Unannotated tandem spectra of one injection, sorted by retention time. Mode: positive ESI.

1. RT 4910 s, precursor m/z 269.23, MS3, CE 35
197.4046|4 212.0516|27 213.1077|100 252.2501|3 253.2716|19

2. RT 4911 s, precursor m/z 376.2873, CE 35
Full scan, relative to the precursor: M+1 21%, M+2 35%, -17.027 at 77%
119.0037|14 123.8924|4 134.9470|3 137.0782|6 141.1851|2 149.1079|4 152.9959|7 177.1013|4 186.2410|3 195.1796|4
201.1548|8 218.2444|4 230.0872|6 255.0793|8 262.9651|2 267.1747|6 271.1804|3 280.3283|4 286.9714|5 292.2285|3
313.3507|11 316.3492|3 317.3550|5 325.0806|18 326.8107|46 334.3749|5 335.0917|5 339.9849|33 341.3295|100 345.3167|8
347.0946|7 347.9299|2 359.3129|87

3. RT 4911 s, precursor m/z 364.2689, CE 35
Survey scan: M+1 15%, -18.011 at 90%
105.1332|6 132.9592|5 134.9327|10 136.9545|18 151.1549|12 154.9270|10 160.8163|9 169.0344|4 177.0219|14 179.1367|11
181.1513|4 182.8980|3 191.2224|2 203.1929|5 210.9960|10 219.1552|5 221.2307|3 222.0344|6 237.1622|4 243.3037|5
248.9078|7 259.3017|6 297.3683|10 300.8943|4 305.1426|100 315.9881|8 319.0009|6 324.9327|6 333.1619|32 336.2839|6
346.2056|95 347.1690|61 349.3721|2

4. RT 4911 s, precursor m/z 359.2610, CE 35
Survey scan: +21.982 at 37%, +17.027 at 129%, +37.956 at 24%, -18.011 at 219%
135.0420|7 136.9026|3 173.0988|4 247.2674|6 251.2542|36 264.7655|3 271.1880|4 278.2320|3 290.1997|3 291.1606|6
315.2631|6 323.2177|7 340.7158|27 341.4240|100 342.1903|4

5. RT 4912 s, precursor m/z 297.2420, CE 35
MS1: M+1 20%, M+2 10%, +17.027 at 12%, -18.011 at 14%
109.1139|3 122.9355|3 138.9355|3 182.9930|3 197.0206|6 211.1952|3 233.1923|2 237.1230|5 239.1345|8 243.1466|3
251.2098|3 255.2211|2 261.0598|6 279.1740|100

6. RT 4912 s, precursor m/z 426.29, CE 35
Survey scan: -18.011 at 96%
128.1545|12 133.0595|5 160.9596|7 231.2525|20 247.0555|14 265.2155|6 269.8846|17 292.0464|4 403.8385|35 406.3257|31
407.4702|30 408.2985|100

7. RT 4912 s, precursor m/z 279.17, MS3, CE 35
108.7751|16 110.8070|3 121.0875|29 123.1914|8 139.1801|18 141.0646|5 149.1945|5 161.1461|9 163.0486|13 178.9906|13
181.2130|36 183.0139|36 193.0748|12 203.1061|50 221.1837|4 235.4715|7 237.4706|70 243.1534|46 251.1169|18 261.2649|100

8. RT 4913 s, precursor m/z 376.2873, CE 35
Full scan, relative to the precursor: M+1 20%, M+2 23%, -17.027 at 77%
103.9773|2 178.0027|5 183.0754|3 203.9505|6 219.1047|2 221.0270|4 256.1407|3 296.0570|2 298.3256|4 313.2950|10
327.2877|100 328.3152|4 335.0383|3 339.3560|4 341.3925|63 344.8696|3 358.2611|11 359.0836|38 367.0477|3

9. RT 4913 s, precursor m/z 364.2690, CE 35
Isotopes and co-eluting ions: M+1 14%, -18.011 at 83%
109.0129|4 113.0214|12 121.1619|5 137.0725|6 139.0611|57 162.9337|6 164.9883|7 176.9896|10 184.9175|18 189.1255|6
196.8585|9 203.1895|8 225.2187|26 237.2473|5 274.2289|11 285.1197|14 291.9286|7 297.2322|6 304.1555|10 305.2017|100
309.2445|19 315.0516|24 323.2419|6 333.2549|14 336.2859|30 341.2643|9 346.3750|56 347.2559|97 355.3200|38

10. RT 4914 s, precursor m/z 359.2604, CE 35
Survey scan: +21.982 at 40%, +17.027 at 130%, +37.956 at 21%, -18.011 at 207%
247.1112|4 251.1131|42 264.9722|11 283.9162|2 301.1505|2 340.7168|34 341.3669|100

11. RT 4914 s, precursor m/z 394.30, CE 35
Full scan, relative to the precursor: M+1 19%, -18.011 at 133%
171.0908|11 273.2533|51 293.2034|64 300.2837|17 302.2410|25 341.4173|100 362.8997|39 376.3128|62 384.9428|9

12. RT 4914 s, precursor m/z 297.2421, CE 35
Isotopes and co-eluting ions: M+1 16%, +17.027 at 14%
135.1626|2 197.0407|4 207.1505|4 218.9980|3 223.2820|3 239.2077|14 261.2482|3 279.1505|100 279.7774|4

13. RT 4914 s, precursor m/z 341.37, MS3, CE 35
135.1949|24 149.4063|16 159.1105|14 187.1891|17 213.6327|13 214.9251|23 233.2168|72 235.3822|17 258.8585|6 270.2378|15
305.2003|13 313.5363|40 323.1152|100

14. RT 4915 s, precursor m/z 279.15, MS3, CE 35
81.0414|7 84.7883|16 92.9771|5 97.0680|14 127.0301|8 136.9659|22 142.9870|15 145.0556|19 148.8516|12 151.1045|8
159.1508|41 168.9925|35 177.2111|6 179.3843|12 187.1835|28 195.1259|12 203.3887|18 207.1312|5 209.4626|22 217.0596|10
220.8922|17 237.0863|16 243.4068|26 261.3064|100

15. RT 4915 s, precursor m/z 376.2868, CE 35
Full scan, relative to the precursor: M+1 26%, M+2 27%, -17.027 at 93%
117.9631|3 194.8389|7 226.2814|9 227.0672|6 246.2362|11 284.3478|11 298.7853|7 308.7873|9 323.6533|16 326.7563|31
327.3977|86 335.2672|4 340.1111|30 341.2843|100 345.0631|8 358.2939|43 359.1812|53

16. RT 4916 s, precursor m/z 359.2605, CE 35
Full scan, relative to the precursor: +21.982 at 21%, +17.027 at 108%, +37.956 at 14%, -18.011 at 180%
173.0282|4 187.1083|4 247.1590|4 251.1626|9 265.1630|7 289.2122|3 317.8731|3 323.0806|3 340.3586|6 341.2624|100
342.2848|2

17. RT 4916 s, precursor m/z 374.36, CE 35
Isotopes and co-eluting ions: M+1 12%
118.1300|2 121.9407|4 311.3024|5 324.8534|3 338.3342|9 342.9879|8 356.3996|100

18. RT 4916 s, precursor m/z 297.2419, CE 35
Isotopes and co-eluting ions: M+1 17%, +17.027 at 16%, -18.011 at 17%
153.0695|3 183.0492|4 196.9977|2 203.2527|2 209.0293|2 210.9816|2 221.2393|2 227.0595|3 239.1909|11 243.1759|5
251.2607|5 261.2115|4 279.2376|100

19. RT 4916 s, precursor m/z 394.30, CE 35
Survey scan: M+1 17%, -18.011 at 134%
166.0508|18 233.1067|40 270.9355|14 298.2387|25 301.2815|25 323.3524|40 334.2813|22 356.3154|12 376.0776|100 377.3015|22
385.4362|38

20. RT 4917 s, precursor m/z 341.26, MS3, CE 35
120.8168|23 135.1255|29 138.1288|4 145.1472|12 151.4206|6 167.1740|5 173.0589|6 183.0803|4 228.9595|8 233.4320|8
283.6830|9 304.9854|10 312.9758|5 321.1545|16 323.2632|100

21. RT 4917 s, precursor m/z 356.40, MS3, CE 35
296.5467|31 312.4349|49 338.5497|100

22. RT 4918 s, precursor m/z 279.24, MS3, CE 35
80.7782|21 94.9333|8 109.0207|9 110.9059|11 118.9340|9 122.8306|10 131.1423|4 133.2144|16 134.8219|8 137.1593|6
144.9928|7 148.9422|17 155.1965|4 158.8403|4 161.0768|11 162.8932|10 165.1310|10 169.0168|5 172.9219|11 181.1766|9
182.9917|20 217.3786|11 219.5127|17 221.2218|21 224.5841|4 243.1251|18 261.2646|100

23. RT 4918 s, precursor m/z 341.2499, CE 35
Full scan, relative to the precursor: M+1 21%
135.1375|2 247.2466|3 323.3049|100

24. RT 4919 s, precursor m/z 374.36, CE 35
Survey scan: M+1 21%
121.9851|4 294.3679|3 326.3744|100 328.1230|2 356.4138|48 357.1936|2

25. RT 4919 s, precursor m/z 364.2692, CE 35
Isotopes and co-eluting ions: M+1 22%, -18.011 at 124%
108.9050|5 112.8920|13 119.0872|5 132.8826|4 134.9706|13 149.0763|4 151.1269|5 173.1329|13 177.0979|16 180.9136|3
192.0853|12 201.2386|11 203.0407|20 207.0181|6 219.0167|18 225.0589|9 237.1306|18 245.0432|7 275.1933|10 276.8373|7
305.1221|80 307.1784|6 310.0154|8 314.9854|7 318.1053|7 328.1541|33 329.0457|22 336.1268|5 340.9352|8 345.0508|3
346.1804|96 347.1868|100 355.4316|11

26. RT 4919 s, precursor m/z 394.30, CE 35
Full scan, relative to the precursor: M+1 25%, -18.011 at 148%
130.9608|13 164.8404|7 187.1050|19 231.0677|22 327.1611|14 328.2877|18 345.0426|10 355.3203|34 359.0604|20 376.1340|100
377.4211|25

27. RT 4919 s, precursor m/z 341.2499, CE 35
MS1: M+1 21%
247.2835|2 294.2478|2 307.3325|8 325.2247|100

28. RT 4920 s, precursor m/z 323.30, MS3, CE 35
107.0207|3 121.1419|8 131.1946|11 133.0778|8 134.8921|3 143.0552|3 147.1586|4 149.3278|5 153.0516|9 156.7982|8
158.9885|3 161.2046|3 163.0513|8 169.0320|39 183.1734|13 184.8741|5 189.4433|5 191.0546|5 195.2168|17 197.2330|6
198.9524|4 205.0831|6 213.0537|7 218.9789|7 231.1102|15 239.2338|9 241.2512|6 245.1877|18 247.1758|49 255.3860|5
267.3172|8 281.2890|12 287.2244|9 295.3331|9 305.2490|100 323.2988|3

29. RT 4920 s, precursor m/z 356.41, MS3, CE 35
104.8174|44 106.9501|6 197.0630|49 221.1237|28 244.4974|16 286.2885|34 296.4721|11 312.5389|32 325.6816|15 338.5314|100

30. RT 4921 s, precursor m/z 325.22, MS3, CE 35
106.9473|3 121.2343|2 130.7369|7 144.7986|3 155.1251|4 157.1244|2 158.6560|3 170.6391|7 179.1356|7 181.0385|6
207.5328|3 213.2191|12 219.1406|4 229.2316|4 241.2920|5 245.3052|7 247.4316|18 270.8175|8 307.3162|100

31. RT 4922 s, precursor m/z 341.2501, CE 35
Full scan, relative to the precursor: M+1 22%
146.9473|3 231.1801|2 247.2423|5 305.2786|2 323.2491|100

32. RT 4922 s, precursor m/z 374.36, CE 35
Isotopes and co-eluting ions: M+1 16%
122.1436|7 223.0397|4 254.1327|3 265.2386|3 279.8060|3 310.7158|2 337.0506|5 338.3470|8 342.9477|3 356.4418|100
357.2819|5 365.0747|4

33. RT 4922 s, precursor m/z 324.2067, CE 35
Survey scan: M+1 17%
212.1236|3 268.2162|100

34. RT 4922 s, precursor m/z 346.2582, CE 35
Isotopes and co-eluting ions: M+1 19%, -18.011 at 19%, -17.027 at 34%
130.8401|11 133.1384|7 137.0734|10 141.1427|16 151.0517|13 154.9983|28 191.2370|5 207.2245|24 209.2498|22 215.2270|6
223.1581|13 227.1691|28 230.1727|7 247.2871|11 251.1353|34 275.3139|56 279.1067|80 283.3095|13 289.1697|12 310.0125|40
310.7947|52 314.9621|32 318.1699|17 327.7095|91 328.3344|100 329.2228|51

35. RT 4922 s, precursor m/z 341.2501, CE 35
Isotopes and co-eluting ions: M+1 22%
230.2265|2 247.2738|4 271.0971|4 302.1641|2 325.2809|100

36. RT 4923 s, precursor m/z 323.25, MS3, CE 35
123.1623|18 132.9751|14 147.2035|9 148.8363|7 151.0033|23 155.1599|19 168.9793|10 183.1571|53 189.1707|7 195.0670|5
196.9607|10 203.1114|17 205.1386|7 207.2255|17 213.2366|15 215.1955|8 221.4616|9 223.1333|8 227.1955|6 235.5414|16
241.1537|25 245.2506|66 247.2902|31 253.2774|20 281.1625|30 287.2945|42 305.3546|100

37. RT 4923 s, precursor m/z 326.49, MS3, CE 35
289.1229|100

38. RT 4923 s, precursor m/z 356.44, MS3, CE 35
106.1430|8 118.0465|12 274.2456|10 288.6198|18 312.5304|30 338.3851|100

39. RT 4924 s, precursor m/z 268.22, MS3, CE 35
212.0426|100 252.1196|11

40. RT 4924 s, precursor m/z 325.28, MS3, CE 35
120.8212|4 123.1169|4 131.0187|2 136.9109|8 138.9207|10 145.0351|3 149.3324|5 159.4127|2 163.2026|5 165.2048|3
185.2327|5 197.0510|3 209.1310|2 211.3355|2 241.2742|3 247.2932|42 249.3698|6 283.0866|31 307.2714|100

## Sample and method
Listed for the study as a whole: food metagenome, blank sample
MS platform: LTQ-FT (Thermo Fisher Scientific)
Run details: organism: food metagenome; food: Liquid milk
Dataset: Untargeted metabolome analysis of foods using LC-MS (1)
